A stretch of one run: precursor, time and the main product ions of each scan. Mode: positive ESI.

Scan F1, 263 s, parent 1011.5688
169.097(846)
177.100(338)
183.151(223)
211.144(286)
226.118(999)
268.167(344)
318.175(304)
340.163(210)
410.239(363)
411.232(230)
453.241(243)
488.278(218)
646.876(223)
883.503(300)

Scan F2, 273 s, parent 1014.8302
169.138(615)
183.154(495)
197.127(427)
205.120(417)
211.144(430)
228.133(387)
268.162(419)
280.172(384)
325.185(999)
365.205(373)
396.224(403)
426.233(335)
615.366(332)
697.880(368)

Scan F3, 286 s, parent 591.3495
91.055(58)
105.070(43)
117.068(60)
155.083(47)
191.085(89)
193.003(33)
205.098(68)
233.133(204)
235.138(48)
246.979(36)
278.191(999)
279.193(268)
280.195(33)
293.941(36)

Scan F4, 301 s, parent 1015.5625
110.071(216)
115.087(236)
129.103(179)
159.090(192)
183.150(511)
211.146(252)
226.119(999)
227.122(189)
228.135(180)
233.131(189)
295.180(215)
323.172(178)
354.177(194)
624.365(223)

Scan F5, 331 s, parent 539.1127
83.087(118)
104.109(91)
140.107(96)
184.075(289)
254.103(100)
333.986(91)
359.175(93)
422.088(104)
424.105(97)
464.091(104)
480.095(144)
481.095(151)
482.102(173)
539.112(999)

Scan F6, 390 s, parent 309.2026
95.085(150)
107.049(105)
109.063(187)
109.101(159)
131.083(118)
149.101(120)
158.109(109)
177.130(109)
178.132(131)
237.145(266)
247.207(116)
275.201(112)
293.210(999)
294.216(229)

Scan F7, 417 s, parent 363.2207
91.052(101)
101.017(116)
105.001(999)
106.008(123)
119.096(123)
141.066(122)
165.083(96)
177.018(167)
195.035(106)
209.097(98)
236.897(101)
251.139(111)
305.195(95)
328.213(110)

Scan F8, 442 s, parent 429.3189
107.967(52)
111.044(51)
137.097(56)
158.082(52)
175.078(64)
203.102(59)
242.960(55)
247.239(55)
261.128(58)
283.157(59)
311.302(100)
376.298(69)
402.110(59)
429.318(999)

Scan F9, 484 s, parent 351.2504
97.100(290)
131.000(309)
140.988(241)
148.089(281)
152.997(330)
156.979(244)
157.019(271)
174.990(246)
185.010(444)
189.007(314)
199.029(279)
230.137(317)
235.132(999)
307.129(257)

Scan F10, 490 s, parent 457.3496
109.106(77)
130.980(55)
172.103(56)
184.972(58)
206.955(60)
211.128(62)
227.103(58)
261.129(61)
272.039(60)
283.130(62)
296.236(60)
422.704(62)
425.799(76)
457.350(999)

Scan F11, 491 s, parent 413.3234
86.097(74)
116.982(67)
121.102(62)
122.104(89)
147.118(70)
173.111(60)
188.092(64)
212.129(75)
217.106(62)
253.077(62)
256.730(66)
327.221(61)
338.165(60)
413.323(999)

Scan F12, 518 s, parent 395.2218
116.973(560)
116.985(234)
131.001(397)
132.996(246)
145.016(239)
169.031(224)
170.998(381)
173.011(423)
174.991(999)
176.988(367)
183.051(270)
189.008(291)
297.123(211)
313.169(297)

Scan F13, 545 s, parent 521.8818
108.089(739)
115.097(547)
117.095(608)
158.087(956)
172.096(999)
173.150(539)
185.164(556)
237.148(573)
258.865(599)
280.154(539)
293.838(521)
301.196(495)
485.351(504)
501.348(582)

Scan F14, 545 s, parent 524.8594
102.070(227)
104.107(153)
107.965(160)
117.091(149)
123.070(166)
163.010(168)
171.116(157)
184.889(216)
311.226(175)
333.175(145)
457.347(145)
488.831(134)
522.594(151)
524.863(999)

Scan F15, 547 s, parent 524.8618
88.982(229)
135.006(212)
159.088(195)
183.060(195)
184.890(336)
185.887(205)
247.107(195)
262.872(195)
264.295(219)
297.222(195)
312.952(215)
365.107(283)
435.173(209)
524.862(999)

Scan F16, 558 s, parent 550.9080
107.970(593)
115.133(372)
117.093(999)
172.098(457)
173.159(412)
203.134(390)
246.975(367)
329.250(384)
371.243(519)
447.294(469)
458.381(372)
503.313(384)
503.365(587)
549.343(711)

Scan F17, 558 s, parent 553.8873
109.101(78)
117.090(71)
173.161(124)
184.890(131)
242.847(89)
278.997(76)
284.810(89)
327.201(72)
349.149(82)
389.262(153)
389.337(128)
427.300(76)
548.017(76)
553.890(999)

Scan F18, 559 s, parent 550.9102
107.969(576)
115.111(551)
148.978(805)
158.085(999)
162.992(542)
173.156(889)
217.926(635)
231.202(677)
313.216(559)
362.358(652)
369.259(610)
430.288(796)
446.400(643)
505.347(601)

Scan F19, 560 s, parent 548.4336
87.048(705)
117.094(771)
120.992(558)
131.073(595)
173.154(999)
184.893(580)
291.217(654)
311.223(588)
331.222(779)
365.113(661)
379.241(507)
427.305(705)
546.382(485)
546.496(551)

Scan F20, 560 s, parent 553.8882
124.040(84)
131.087(78)
133.086(81)
162.913(90)
210.078(81)
212.090(91)
263.129(103)
307.170(89)
347.295(80)
348.296(86)
488.332(85)
542.231(85)
551.351(95)
553.888(999)

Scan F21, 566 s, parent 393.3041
113.101(110)
123.125(85)
131.003(149)
149.028(999)
150.029(83)
158.097(86)
158.975(98)
184.079(128)
186.118(90)
230.788(102)
281.191(83)
375.320(93)
391.299(95)
393.304(143)

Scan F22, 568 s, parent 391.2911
95.090(90)
107.965(89)
149.027(999)
150.031(191)
161.141(102)
162.136(95)
172.102(90)
185.895(98)
189.009(98)
265.137(93)
277.146(98)
277.891(110)
329.278(125)
389.347(141)

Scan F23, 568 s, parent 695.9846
87.047(926)
115.080(992)
124.091(513)
145.094(506)
157.131(606)
186.114(473)
200.133(500)
235.130(526)
284.816(766)
417.256(666)
516.338(526)
533.346(460)
591.401(480)
675.959(999)

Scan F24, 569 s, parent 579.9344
80.951(378)
87.047(402)
115.081(378)
115.116(534)
173.159(999)
174.168(417)
184.894(562)
200.074(344)
260.863(402)
327.237(427)
371.246(635)
429.286(359)
543.404(495)
559.897(354)

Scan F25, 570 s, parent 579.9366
115.112(557)
117.094(568)
173.157(999)
173.183(502)
174.163(519)
214.162(382)
231.204(431)
233.181(753)
284.823(513)
331.216(491)
369.267(590)
371.244(759)
445.313(622)
561.404(540)

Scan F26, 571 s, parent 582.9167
107.974(34)
115.115(39)
117.093(51)
173.159(61)
184.894(35)
185.144(34)
299.326(34)
312.228(34)
329.240(41)
371.234(41)
430.290(45)
445.317(70)
503.368(39)
582.917(999)

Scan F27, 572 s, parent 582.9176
107.972(57)
115.114(63)
172.108(44)
173.160(68)
184.895(57)
185.139(38)
210.126(38)
242.851(66)
282.828(44)
311.228(47)
452.770(40)
581.296(43)
581.414(68)
582.917(999)

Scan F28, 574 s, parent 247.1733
83.064(122)
107.064(115)
107.968(103)
123.047(85)
124.091(999)
125.094(96)
126.093(114)
132.915(93)
142.025(103)
148.090(468)
149.094(306)
165.120(75)
166.123(202)
189.121(122)

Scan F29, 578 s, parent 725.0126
87.047(999)
117.096(641)
157.126(311)
200.130(651)
203.133(878)
233.180(358)
255.169(441)
284.822(618)
337.292(423)
399.263(362)
418.266(335)
475.296(414)
704.477(418)
720.593(335)

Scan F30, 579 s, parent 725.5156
87.048(999)
118.098(264)
145.089(244)
157.131(221)
203.138(393)
218.159(244)
233.186(336)
261.172(390)
365.116(459)
371.259(273)
375.264(327)
417.249(221)
457.285(230)
475.305(253)

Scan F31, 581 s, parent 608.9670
87.045(471)
115.116(465)
117.098(999)
173.161(808)
299.103(509)
301.090(490)
311.228(490)
365.115(585)
371.246(662)
382.233(611)
429.291(433)
445.445(452)
606.745(445)
607.415(452)

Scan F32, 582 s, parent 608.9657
87.049(520)
115.079(479)
115.116(633)
117.095(999)
173.162(927)
175.145(870)
184.891(463)
185.138(417)
231.200(649)
233.180(448)
255.166(484)
284.821(427)
371.254(587)
563.399(834)

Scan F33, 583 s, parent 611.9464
107.973(30)
115.080(39)
115.113(68)
117.096(76)
165.168(30)
173.160(60)
174.162(46)
184.897(49)
185.139(32)
371.247(33)
496.340(31)
503.372(32)
601.460(38)
611.946(999)

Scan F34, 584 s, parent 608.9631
101.104(364)
107.973(231)
115.117(394)
117.095(408)
173.158(999)
184.891(214)
185.143(264)
231.205(219)
289.239(198)
371.246(196)
429.295(349)
488.342(315)
503.366(178)
543.402(204)

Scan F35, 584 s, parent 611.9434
115.114(49)
117.097(24)
173.160(48)
185.138(33)
311.224(28)
369.270(26)
429.298(23)
442.695(23)
445.322(27)
486.370(27)
557.413(23)
601.445(30)
610.433(25)
611.943(999)

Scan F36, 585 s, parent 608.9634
87.050(310)
107.969(377)
115.084(306)
115.116(999)
117.095(537)
173.159(817)
185.134(760)
217.229(313)
231.204(511)
289.242(343)
363.338(268)
371.252(336)
538.885(324)
543.404(369)

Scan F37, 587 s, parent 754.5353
87.046(846)
133.988(407)
145.095(476)
175.136(846)
200.125(957)
203.136(951)
203.183(455)
229.157(999)
233.178(529)
261.179(608)
399.255(455)
475.302(486)
533.345(470)
733.518(814)

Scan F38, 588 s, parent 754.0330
87.046(999)
163.001(401)
185.129(250)
200.128(398)
203.136(283)
226.956(305)
229.142(270)
261.175(308)
262.178(254)
284.823(280)
361.279(363)
534.365(273)
591.382(331)
734.015(283)

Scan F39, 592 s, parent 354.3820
108.092(124)
124.090(112)
130.125(137)
132.984(126)
150.099(155)
151.108(114)
172.176(196)
181.053(104)
182.899(106)
226.956(147)
227.117(145)
271.132(126)
284.301(438)
354.384(999)

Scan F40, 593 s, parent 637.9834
107.967(507)
115.115(999)
117.095(624)
173.163(977)
216.935(602)
232.203(485)
302.150(536)
319.347(470)
365.120(536)
369.268(661)
405.335(492)
417.251(485)
427.323(529)
531.242(492)

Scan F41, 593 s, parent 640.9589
117.093(50)
118.101(51)
119.013(54)
173.160(61)
232.206(53)
235.105(58)
255.172(49)
269.873(54)
287.003(54)
311.899(52)
371.244(74)
427.306(52)
639.351(50)
640.961(999)

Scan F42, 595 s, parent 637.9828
87.048(611)
101.097(361)
115.115(522)
117.093(530)
133.156(239)
173.159(999)
184.894(472)
231.198(216)
331.220(272)
347.852(205)
443.325(208)
604.418(225)
617.439(278)
634.479(203)

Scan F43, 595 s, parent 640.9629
114.904(34)
115.083(34)
115.115(69)
117.096(57)
140.072(34)
162.999(36)
173.156(80)
184.896(54)
213.018(54)
365.109(36)
369.275(41)
638.113(39)
639.428(42)
640.960(999)

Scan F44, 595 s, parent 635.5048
115.081(230)
115.116(316)
117.094(248)
158.968(228)
173.156(999)
184.891(250)
231.199(329)
251.183(169)
284.821(248)
313.208(198)
365.110(289)
369.279(174)
387.286(194)
621.439(174)

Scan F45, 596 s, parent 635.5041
115.116(999)
158.970(255)
173.158(850)
174.142(248)
174.166(334)
231.204(718)
233.177(364)
311.228(281)
369.275(275)
371.273(275)
372.251(360)
427.314(245)
429.293(628)
619.447(265)

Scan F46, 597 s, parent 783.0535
87.046(972)
88.047(320)
145.091(555)
175.142(453)
184.075(648)
200.123(480)
203.135(999)
261.175(608)
319.220(364)
341.203(391)
365.114(404)
533.343(373)
762.525(338)
763.025(360)

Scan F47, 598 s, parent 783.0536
87.047(999)
107.968(386)
145.091(379)
184.077(371)
200.125(877)
203.133(822)
261.173(296)
349.270(296)
365.114(397)
417.253(404)
475.309(353)
551.387(317)
689.464(321)
762.535(339)

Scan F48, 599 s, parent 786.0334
87.047(116)
115.079(82)
145.091(99)
154.117(72)
184.080(315)
200.127(138)
316.195(69)
365.116(120)
380.975(74)
591.386(79)
623.134(70)
649.435(72)
763.041(148)
786.032(999)

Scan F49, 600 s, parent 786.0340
87.048(453)
148.984(165)
184.078(416)
200.124(293)
257.138(190)
261.181(246)
276.933(158)
365.109(246)
371.257(211)
519.378(211)
704.498(163)
762.529(223)
763.036(181)
786.031(999)

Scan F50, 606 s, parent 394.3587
90.979(8)
106.068(14)
120.087(8)
121.115(11)
134.101(238)
135.103(16)
158.970(10)
184.896(11)
226.959(13)
251.171(10)
322.262(23)
323.271(43)
355.257(15)
394.358(999)

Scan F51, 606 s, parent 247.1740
64.912(72)
96.922(77)
107.066(175)
124.006(115)
124.091(999)
124.116(113)
125.093(260)
130.086(117)
148.094(361)
161.089(88)
165.119(147)
201.140(77)
245.137(96)
247.174(76)

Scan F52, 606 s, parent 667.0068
90.996(270)
101.100(307)
115.080(285)
115.114(544)
117.095(721)
158.970(400)
163.006(278)
173.158(999)
203.130(318)
226.962(314)
291.236(285)
365.118(440)
369.268(389)
592.567(266)

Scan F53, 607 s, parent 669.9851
87.048(47)
115.119(62)
131.118(41)
155.002(46)
159.148(45)
173.159(59)
175.960(40)
284.830(50)
369.269(56)
387.279(47)
429.302(42)
445.326(49)
454.784(44)
669.984(999)

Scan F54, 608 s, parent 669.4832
115.116(58)
158.968(45)
173.159(98)
185.137(26)
255.162(29)
365.117(49)
369.271(28)
387.285(27)
427.312(37)
429.294(34)
633.615(27)
662.385(27)
667.417(52)
669.482(999)

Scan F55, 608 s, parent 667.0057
87.050(215)
115.115(814)
117.094(430)
173.159(999)
175.142(250)
185.139(185)
214.166(338)
219.947(199)
227.964(204)
252.875(291)
367.277(223)
429.292(359)
485.357(270)
579.281(196)

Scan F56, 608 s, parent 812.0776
87.046(999)
137.106(247)
200.124(231)
201.916(238)
203.133(928)
233.180(235)
234.185(296)
258.172(241)
261.177(395)
304.953(231)
398.097(257)
534.344(283)
591.379(292)
705.451(238)

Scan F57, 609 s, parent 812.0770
87.045(833)
88.050(767)
99.082(999)
145.092(590)
157.124(560)
175.137(717)
203.133(999)
229.148(504)
261.175(979)
417.259(409)
475.298(656)
647.408(419)
765.505(636)
809.547(414)

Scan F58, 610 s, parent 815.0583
87.048(242)
99.089(127)
200.126(131)
203.135(238)
306.217(124)
341.205(220)
399.244(122)
533.340(145)
649.440(131)
707.464(129)
764.518(158)
792.037(167)
792.556(152)
815.057(999)

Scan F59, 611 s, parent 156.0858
80.050(68)
86.066(91)
104.052(120)
115.056(100)
117.071(89)
121.091(71)
126.054(84)
127.060(79)
128.066(102)
129.076(97)
140.052(71)
143.077(94)
154.071(94)
156.086(999)

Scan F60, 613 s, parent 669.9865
87.049(125)
104.957(59)
143.127(58)
155.077(58)
173.160(70)
203.136(58)
226.963(61)
247.093(70)
284.820(59)
365.117(120)
667.423(61)
668.434(63)
668.472(65)
669.988(999)

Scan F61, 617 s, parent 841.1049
87.048(999)
99.083(566)
117.095(566)
157.131(608)
200.129(764)
203.136(801)
229.150(640)
233.184(617)
234.183(548)
261.178(516)
291.223(456)
342.205(534)
515.330(497)
823.567(672)

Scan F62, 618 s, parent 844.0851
87.049(209)
171.109(82)
200.125(196)
203.136(334)
229.149(95)
261.179(115)
314.205(78)
319.220(111)
359.213(92)
417.259(80)
591.398(87)
707.489(83)
841.604(80)
844.081(999)

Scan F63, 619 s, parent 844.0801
87.048(87)
115.078(93)
200.128(215)
203.136(185)
206.147(89)
226.956(95)
229.152(124)
255.163(134)
274.987(89)
292.238(99)
319.222(120)
359.217(98)
533.354(94)
844.080(999)

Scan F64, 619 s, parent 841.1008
87.048(786)
115.083(687)
117.094(603)
157.127(567)
200.127(624)
203.134(999)
233.180(489)
258.172(630)
261.174(463)
475.302(536)
631.427(453)
708.486(448)
771.667(505)
823.558(583)

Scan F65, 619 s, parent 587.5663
90.979(44)
107.970(49)
123.121(53)
245.076(42)
247.050(50)
249.154(45)
250.983(48)
266.940(43)
365.120(48)
370.256(43)
495.427(44)
557.329(43)
573.680(48)
587.566(999)

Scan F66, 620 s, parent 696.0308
115.115(657)
117.094(395)
118.100(180)
135.972(209)
158.968(291)
173.159(999)
175.164(190)
214.162(310)
231.205(245)
427.304(183)
429.291(193)
445.333(241)
543.383(214)
693.502(178)

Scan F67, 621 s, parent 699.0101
115.115(53)
117.093(42)
158.970(36)
186.137(37)
220.975(34)
226.959(36)
289.242(36)
370.273(38)
427.318(40)
432.297(35)
445.313(44)
447.308(55)
583.376(36)
699.008(999)

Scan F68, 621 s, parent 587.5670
133.090(39)
134.023(40)
140.073(44)
177.102(46)
192.948(39)
214.997(39)
221.131(45)
226.957(44)
280.972(39)
297.341(40)
371.263(44)
519.050(41)
585.500(47)
587.566(999)

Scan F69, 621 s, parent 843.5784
87.048(197)
117.095(127)
175.118(114)
203.135(144)
319.214(114)
357.023(116)
429.310(126)
475.291(190)
533.339(163)
766.655(110)
820.571(223)
824.569(110)
826.897(131)
843.578(999)

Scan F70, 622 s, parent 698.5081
80.964(27)
115.118(44)
117.096(45)
158.968(51)
173.159(84)
214.163(42)
272.140(25)
289.246(24)
311.233(32)
427.325(45)
473.296(26)
606.014(25)
659.486(27)
698.509(999)

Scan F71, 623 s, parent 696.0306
87.046(206)
115.116(600)
116.122(209)
173.160(999)
174.162(219)
175.137(245)
233.178(282)
243.185(206)
330.247(198)
371.251(230)
427.325(219)
485.367(376)
561.423(245)
675.480(245)

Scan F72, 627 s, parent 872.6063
87.048(187)
99.081(97)
117.096(144)
200.132(197)
203.137(183)
216.940(83)
229.143(91)
255.164(92)
287.192(90)
324.908(130)
341.206(164)
417.258(126)
533.343(94)
872.602(999)

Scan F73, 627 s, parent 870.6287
87.047(620)
117.097(697)
145.090(351)
157.130(359)
175.142(461)
200.127(999)
203.133(514)
206.150(367)
229.150(579)
258.173(514)
261.175(371)
319.220(355)
487.339(485)
685.455(387)

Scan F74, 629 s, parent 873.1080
87.046(169)
200.132(116)
203.137(186)
229.149(109)
258.171(138)
261.184(191)
418.254(101)
461.240(99)
591.388(166)
597.390(110)
765.514(113)
833.332(99)
849.609(104)
873.106(999)

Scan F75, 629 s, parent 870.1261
87.046(750)
108.093(312)
117.095(999)
145.087(277)
175.145(347)
200.131(589)
203.134(396)
226.957(305)
400.240(319)
417.257(382)
515.339(273)
589.381(326)
765.533(273)
823.574(298)

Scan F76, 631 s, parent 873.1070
87.048(266)
146.094(112)
229.148(136)
233.192(110)
257.176(113)
261.175(113)
341.204(181)
359.218(102)
475.300(129)
487.435(104)
631.440(113)
649.433(175)
871.120(206)
873.111(999)

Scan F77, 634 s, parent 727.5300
87.045(90)
97.070(76)
115.117(103)
158.968(105)
163.001(79)
173.163(70)
279.014(67)
365.120(84)
445.341(79)
647.444(77)
686.457(81)
705.007(97)
725.432(75)
727.535(999)

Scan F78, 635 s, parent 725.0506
60.933(330)
115.117(283)
116.121(283)
117.097(378)
173.160(999)
184.895(314)
226.956(374)
261.183(295)
311.234(299)
371.257(362)
371.302(302)
485.366(450)
559.370(283)
723.367(275)

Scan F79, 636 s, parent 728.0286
85.070(50)
101.096(50)
115.082(49)
115.119(72)
141.995(44)
148.992(77)
158.972(57)
163.001(78)
173.162(131)
249.120(44)
365.119(49)
487.336(55)
698.781(52)
728.034(999)

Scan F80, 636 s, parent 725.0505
87.047(310)
115.117(585)
117.091(403)
157.132(403)
173.160(999)
175.139(469)
185.143(581)
231.207(298)
259.206(283)
285.099(279)
347.295(321)
429.290(476)
603.437(360)
659.489(360)

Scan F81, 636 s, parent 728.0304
115.117(68)
117.094(78)
119.087(27)
161.029(28)
173.158(83)
201.770(31)
214.158(30)
231.204(36)
284.963(29)
429.295(36)
485.361(72)
561.437(29)
685.449(29)
728.030(999)

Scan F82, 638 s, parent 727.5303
115.115(60)
128.050(24)
173.161(68)
175.136(27)
214.166(55)
216.930(36)
226.959(50)
231.201(37)
312.236(27)
429.295(36)
487.337(33)
501.351(26)
686.467(33)
727.529(999)

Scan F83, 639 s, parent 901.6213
87.047(422)
97.073(153)
117.097(153)
145.090(232)
200.130(165)
203.134(165)
255.160(169)
258.166(176)
287.692(169)
545.385(158)
601.549(153)
707.468(197)
881.598(169)
901.625(999)

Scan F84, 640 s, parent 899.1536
87.047(737)
117.096(558)
146.099(296)
175.138(807)
203.136(999)
206.148(296)
258.177(312)
291.224(412)
319.223(441)
420.921(304)
533.350(575)
573.378(300)
747.523(296)
766.540(320)

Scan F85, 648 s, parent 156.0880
54.963(89)
77.041(84)
86.065(81)
104.052(74)
112.081(62)
112.102(93)
127.066(103)
128.066(163)
129.070(93)
130.093(70)
131.049(95)
140.056(95)
154.071(84)
156.088(999)

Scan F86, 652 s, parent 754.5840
115.117(999)
117.098(306)
163.122(298)
173.163(902)
174.166(415)
185.145(516)
221.013(282)
231.213(354)
232.210(310)
289.256(350)
351.073(302)
371.259(282)
665.751(338)
737.522(302)

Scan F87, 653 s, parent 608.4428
158.966(124)
175.040(120)
186.122(132)
203.075(136)
214.937(124)
226.953(120)
267.092(122)
272.965(120)
327.243(132)
415.278(122)
597.903(124)
605.419(160)
606.435(160)
608.444(999)

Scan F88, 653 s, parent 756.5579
115.114(86)
117.093(66)
157.118(39)
173.160(99)
185.142(41)
231.209(43)
289.243(51)
301.043(42)
372.272(39)
373.239(36)
387.290(50)
527.320(37)
754.225(57)
756.555(999)

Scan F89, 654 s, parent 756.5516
117.097(40)
121.000(48)
158.972(67)
173.159(110)
231.206(57)
284.969(54)
311.229(60)
314.894(42)
429.303(88)
503.381(45)
689.324(41)
732.903(61)
735.510(41)
756.555(999)

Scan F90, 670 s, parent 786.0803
87.056(69)
115.119(72)
159.047(83)
173.162(67)
214.160(176)
216.933(71)
226.959(66)
243.193(65)
272.716(70)
355.271(68)
379.214(66)
563.261(66)
729.171(96)
786.084(999)

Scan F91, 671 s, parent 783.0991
87.049(666)
115.117(999)
145.092(606)
173.163(768)
174.166(871)
214.166(956)
227.256(580)
231.204(982)
233.179(589)
243.947(717)
255.167(623)
669.936(700)
716.510(666)
781.514(777)

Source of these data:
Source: Homo sapiens
Acquired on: maXis
Run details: material: breast milk; method: RPLC positive mode, maXis impact HD
Project: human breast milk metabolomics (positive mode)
